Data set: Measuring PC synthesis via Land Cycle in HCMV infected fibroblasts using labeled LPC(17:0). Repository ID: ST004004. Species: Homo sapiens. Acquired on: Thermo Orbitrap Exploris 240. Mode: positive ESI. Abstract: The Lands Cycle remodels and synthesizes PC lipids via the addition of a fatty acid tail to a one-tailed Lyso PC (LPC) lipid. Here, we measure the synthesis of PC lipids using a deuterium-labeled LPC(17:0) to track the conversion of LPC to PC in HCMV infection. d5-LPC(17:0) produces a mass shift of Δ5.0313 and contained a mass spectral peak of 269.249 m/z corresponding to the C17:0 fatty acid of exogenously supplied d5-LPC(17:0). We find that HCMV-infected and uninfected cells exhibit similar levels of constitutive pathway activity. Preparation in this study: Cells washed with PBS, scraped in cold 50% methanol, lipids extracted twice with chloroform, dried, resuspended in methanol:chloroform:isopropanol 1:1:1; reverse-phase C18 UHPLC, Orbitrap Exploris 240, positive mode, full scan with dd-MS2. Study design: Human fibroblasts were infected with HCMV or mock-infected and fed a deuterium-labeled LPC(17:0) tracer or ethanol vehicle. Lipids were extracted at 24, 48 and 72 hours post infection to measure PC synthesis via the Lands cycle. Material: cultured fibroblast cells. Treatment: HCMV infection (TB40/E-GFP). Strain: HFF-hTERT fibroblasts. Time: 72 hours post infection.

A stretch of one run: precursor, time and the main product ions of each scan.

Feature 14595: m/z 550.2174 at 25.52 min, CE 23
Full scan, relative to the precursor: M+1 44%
high (over 30%) at m/z 69.2214, 81.2592, 82.6623, 101.3315, 101.7051, 103.5804, 123.5615, 156.3006, 163.9661, 199.9025, 229.4193, 274.9854.

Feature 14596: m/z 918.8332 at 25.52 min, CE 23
high (over 30%) at m/z 363.1335, 415.0451, 422.1824, 831.0085.

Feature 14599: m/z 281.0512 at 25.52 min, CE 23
high (over 30%) at m/z 87.9785, 159.1621, 281.0520.

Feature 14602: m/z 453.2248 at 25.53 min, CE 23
high (over 30%) at m/z 453.2242.
mid (10 to 30%) at m/z 55.6697, 57.3143, 66.3931, 68.1734, 76.5541, 87.1662, 103.7597, 103.8029, 116.6841, 187.7079, 303.4095, 327.1495.

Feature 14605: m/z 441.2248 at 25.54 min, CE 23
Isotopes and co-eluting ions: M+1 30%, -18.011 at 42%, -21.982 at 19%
high (over 30%) at m/z 441.2242.
low (up to 10%) at m/z 53.0635, 68.0987, 151.0116, 167.8170, 303.9216.

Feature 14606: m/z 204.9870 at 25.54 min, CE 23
high (over 30%) at m/z 204.9873.
mid (10 to 30%) at m/z 48.9583, 56.9468, 88.9781.
low (up to 10%) at m/z 51.9885, 61.0654, 71.0284, 117.9898.

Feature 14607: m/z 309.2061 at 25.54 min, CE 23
high (over 30%) at m/z 54.7200, 55.8313, 59.1320, 59.4564, 67.3200, 72.0058, 122.5186, 142.2102, 146.7915, 181.6409, 203.0710.

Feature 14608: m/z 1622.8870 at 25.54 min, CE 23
high (over 30%) at m/z 153.1769, 183.1492, 259.3690, 516.1483, 583.2206, 961.6815, 1217.2056.

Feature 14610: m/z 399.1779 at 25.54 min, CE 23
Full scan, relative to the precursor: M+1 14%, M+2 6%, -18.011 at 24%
high (over 30%) at m/z 399.1778.
low (up to 10%) at m/z 59.9433, 84.9453, 89.8726, 108.0379, 205.7905, 341.8637, 366.8802.

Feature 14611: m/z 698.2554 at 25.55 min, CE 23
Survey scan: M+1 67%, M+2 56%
high (over 30%) at m/z 98.9093, 221.0843, 239.0950, 295.1030, 326.0600, 369.1223, 426.7486, 442.1650, 489.1241.

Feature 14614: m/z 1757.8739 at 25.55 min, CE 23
high (over 30%) at m/z 151.8541, 171.4413, 190.9182, 228.2313, 232.9530, 248.2967, 253.3724, 330.7502, 369.2695, 416.5001, 452.4830, 718.0846, 839.6766, 1429.8073, 1469.5852, 1739.5721.

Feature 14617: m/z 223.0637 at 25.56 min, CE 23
high (over 30%) at m/z 223.0638.
mid (10 to 30%) at m/z 56.4741, 59.7792, 76.1117, 87.8195, 115.6275, 162.3004.

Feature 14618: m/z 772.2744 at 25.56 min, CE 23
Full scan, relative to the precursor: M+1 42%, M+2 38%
high (over 30%) at m/z 82.8818, 86.8989, 107.9670, 182.1660, 223.8932, 226.2199, 392.1630, 679.9050.

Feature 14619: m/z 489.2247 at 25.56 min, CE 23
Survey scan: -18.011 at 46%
high (over 30%) at m/z 52.1085, 115.1082, 125.7985, 381.3057, 413.9715.

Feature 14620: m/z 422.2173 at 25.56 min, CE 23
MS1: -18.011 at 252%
high (over 30%) at m/z 129.9255, 133.1316, 185.1080, 325.7841.

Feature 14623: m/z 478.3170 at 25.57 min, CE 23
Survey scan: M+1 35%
high (over 30%) at m/z 80.0479, 116.9553, 132.0099, 136.9435, 202.0656, 332.3325, 460.1183.

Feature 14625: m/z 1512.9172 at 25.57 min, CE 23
high (over 30%) at m/z 154.3730, 177.3080, 255.2225, 301.0091, 414.4761, 622.3760, 1063.2528, 1456.8093.

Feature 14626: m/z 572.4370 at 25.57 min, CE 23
high (over 30%) at m/z 136.0620, 139.9209, 154.0134, 218.0114, 313.0179.

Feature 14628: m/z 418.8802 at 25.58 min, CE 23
high (over 30%) at m/z 52.7450, 62.1352, 69.7504, 71.2727, 78.3164, 80.6845, 83.3372, 83.8358, 100.2864, 105.4756, 118.1500, 135.5092, 140.6139, 151.3885, 194.6533, 200.3653, 233.6028, 394.6696.

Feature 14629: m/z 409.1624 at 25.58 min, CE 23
high (over 30%) at m/z 409.1617.
mid (10 to 30%) at m/z 55.1775, 55.5251, 64.8454, 86.5677, 130.2395, 195.9480, 200.9488, 255.5621.

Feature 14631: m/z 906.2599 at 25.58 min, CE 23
high (over 30%) at m/z 159.8774, 265.1679, 544.0289, 645.7322, 821.3088.

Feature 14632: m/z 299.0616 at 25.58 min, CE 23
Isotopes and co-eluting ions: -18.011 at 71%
high (over 30%) at m/z 58.9588, 160.0146, 225.1281.

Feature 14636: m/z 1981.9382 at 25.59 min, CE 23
high (over 30%) at m/z 202.0887, 268.3275, 312.0268, 333.6507, 378.0093, 1416.5001, 1862.5634.

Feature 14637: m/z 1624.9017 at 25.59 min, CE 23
high (over 30%) at m/z 163.9301, 188.2477, 197.0360, 662.3154, 748.2738, 870.0740.

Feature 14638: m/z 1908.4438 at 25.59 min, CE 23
high (over 30%) at m/z 176.0470, 182.6599, 198.0946, 209.3665, 225.1570, 312.1783, 464.2169, 570.4025.

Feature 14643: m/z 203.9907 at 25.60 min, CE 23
high (over 30%) at m/z 203.9907.
mid (10 to 30%) at m/z 72.0028.

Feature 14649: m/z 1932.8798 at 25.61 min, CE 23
high (over 30%) at m/z 158.0893, 166.8529, 166.8623, 181.1478, 194.4510, 207.3549, 603.4088, 684.8723, 707.2753, 818.6726, 930.4481.

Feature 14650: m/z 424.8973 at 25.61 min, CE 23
high (over 30%) at m/z 76.9647, 179.8711, 183.1523, 342.0038, 404.9431.

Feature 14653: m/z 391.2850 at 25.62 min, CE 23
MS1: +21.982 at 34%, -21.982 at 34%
high (over 30%) at m/z 91.9561, 161.8235, 228.8441, 323.3336.

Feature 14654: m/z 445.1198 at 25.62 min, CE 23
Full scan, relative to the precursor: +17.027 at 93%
high (over 30%) at m/z 89.0688, 131.0500, 218.8651, 281.0262, 329.0710, 345.9964, 359.0284, 400.6689.

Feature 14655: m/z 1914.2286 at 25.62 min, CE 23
high (over 30%) at m/z 202.0887, 262.5251, 283.8734, 303.5848, 310.9282, 312.6861, 337.9744, 342.0080, 598.1936, 1676.0956.

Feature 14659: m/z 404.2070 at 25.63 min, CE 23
high (over 30%) at m/z 51.8359, 62.3710, 84.6702, 86.3829, 88.9781, 123.2665, 155.3231, 182.6181, 202.4169, 231.0156, 361.1313.

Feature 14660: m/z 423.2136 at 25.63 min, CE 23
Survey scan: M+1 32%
high (over 30%) at m/z 52.0365, 52.3632, 54.7720, 66.1120, 72.5478, 73.3828, 75.4754, 79.4877, 107.4325, 172.7908, 204.4816.

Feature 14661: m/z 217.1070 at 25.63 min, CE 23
high (over 30%) at m/z 155.0703, 217.1066.
mid (10 to 30%) at m/z 71.9986, 89.0916, 109.9993, 110.8826, 171.9335.

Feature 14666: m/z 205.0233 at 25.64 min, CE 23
high (over 30%) at m/z 205.0230.
mid (10 to 30%) at m/z 88.9782, 180.2335.
low (up to 10%) at m/z 145.9422.

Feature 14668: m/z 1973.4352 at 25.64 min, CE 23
high (over 30%) at m/z 199.9218, 212.7469, 546.0886.

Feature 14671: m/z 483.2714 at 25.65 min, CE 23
high (over 30%) at m/z 52.6068, 53.4517, 59.4561, 76.1220, 80.6172, 84.6888, 85.4597, 92.1386, 169.6766, 190.9986, 258.5623, 316.4948, 349.3467.

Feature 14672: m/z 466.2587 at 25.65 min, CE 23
high (over 30%) at m/z 99.9486, 109.0373, 242.9921, 278.2796, 327.7701, 348.9396, 393.2654.

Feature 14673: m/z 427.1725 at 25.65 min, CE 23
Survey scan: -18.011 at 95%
high (over 30%) at m/z 202.0655, 427.1736.
mid (10 to 30%) at m/z 76.9267, 79.9896, 107.8871, 127.1628, 293.7643.

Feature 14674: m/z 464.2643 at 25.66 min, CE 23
high (over 30%) at m/z 59.6456, 67.8333, 78.3988, 93.6103, 103.7845, 135.1062, 139.2349, 158.7054, 295.9511.

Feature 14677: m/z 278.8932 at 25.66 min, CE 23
high (over 30%) at m/z 67.0901, 76.9936, 155.8079, 270.7318.

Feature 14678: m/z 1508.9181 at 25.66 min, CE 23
high (over 30%) at m/z 154.6821, 166.5367, 171.2143, 188.0191, 209.8346, 960.5192, 980.0795.

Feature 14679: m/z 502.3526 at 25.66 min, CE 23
high (over 30%) at m/z 86.8757, 99.0104, 272.8136, 299.0617, 415.0347, 432.4992, 446.2970, 478.8475.

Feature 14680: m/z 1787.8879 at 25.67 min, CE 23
high (over 30%) at m/z 210.1508, 516.1602, 915.7850.

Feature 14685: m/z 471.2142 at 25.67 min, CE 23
high (over 30%) at m/z 471.2122.
mid (10 to 30%) at m/z 54.9948, 119.9931, 230.2877, 251.7550, 305.0182, 333.1065, 341.8295, 386.0035.

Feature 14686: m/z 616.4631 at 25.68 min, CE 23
high (over 30%) at m/z 132.2129, 132.6714, 132.8091, 149.2631, 162.9916, 193.3844, 251.7181.

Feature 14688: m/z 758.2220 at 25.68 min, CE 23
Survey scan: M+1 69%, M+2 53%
high (over 30%) at m/z 281.0505, 299.0616, 355.0701, 359.0283, 415.0367, 429.0886, 503.1078.
mid (10 to 30%) at m/z 149.0451, 221.0849, 225.0437, 239.0939.
low (up to 10%) at m/z 107.9665, 167.0558, 214.9679, 239.0814, 295.1036, 313.1153, 341.0172, 369.1214, 422.7489, 687.9114, 758.2250.

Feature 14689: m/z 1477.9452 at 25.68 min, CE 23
high (over 30%) at m/z 197.2408, 203.1418, 213.1058, 376.8852, 379.1448, 507.4429, 1071.9076.

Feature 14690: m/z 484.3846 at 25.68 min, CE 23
high (over 30%) at m/z 57.3549, 57.6375, 59.2330, 61.3884, 61.7530, 66.3048, 91.3304, 111.4216, 117.4302, 135.4654, 215.9414, 311.4159.

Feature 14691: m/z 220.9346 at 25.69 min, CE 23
high (over 30%) at m/z 90.9766.
mid (10 to 30%) at m/z 101.9988, 145.1157, 181.9927.

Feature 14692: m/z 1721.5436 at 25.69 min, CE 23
high (over 30%) at m/z 183.8475, 442.1080, 610.4592, 652.6312, 719.3875, 954.6962.

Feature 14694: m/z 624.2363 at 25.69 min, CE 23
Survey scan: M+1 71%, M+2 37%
high (over 30%) at m/z 131.0257, 149.8377, 165.8759, 270.2428, 370.2267, 619.5201.

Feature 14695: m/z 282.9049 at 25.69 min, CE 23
high (over 30%) at m/z 60.9789, 171.1818, 184.8316, 203.8323, 236.2722, 243.1888, 270.0619.

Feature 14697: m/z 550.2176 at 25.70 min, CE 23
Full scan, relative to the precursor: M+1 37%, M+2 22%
high (over 30%) at m/z 59.3393, 68.5876, 68.6449, 99.8387, 102.5152, 151.3790, 189.2544, 212.1278, 228.9775, 341.9469.

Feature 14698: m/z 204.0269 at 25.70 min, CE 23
high (over 30%) at m/z 204.0269.
mid (10 to 30%) at m/z 76.8882, 184.9419.

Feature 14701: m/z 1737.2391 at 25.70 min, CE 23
high (over 30%) at m/z 150.8015, 214.5589, 221.1608, 412.1320, 975.2512, 1103.4995.

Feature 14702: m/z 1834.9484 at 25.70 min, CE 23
high (over 30%) at m/z 164.0260, 221.9444, 237.3677, 281.5162, 313.2345, 333.3253, 412.2927, 431.3809, 1644.3464.

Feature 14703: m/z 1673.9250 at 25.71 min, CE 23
high (over 30%) at m/z 303.2720, 306.7668, 487.1691, 494.0440, 560.5532, 1470.2166.

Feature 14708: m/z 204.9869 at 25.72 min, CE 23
high (over 30%) at m/z 204.9869.
low (up to 10%) at m/z 86.0608, 86.1026, 99.9703.

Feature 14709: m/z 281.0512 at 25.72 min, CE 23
high (over 30%) at m/z 84.7555, 108.7177, 199.4292, 220.3302, 262.1879, 281.0511.
mid (10 to 30%) at m/z 59.4922, 66.5600, 69.6033, 275.9868.
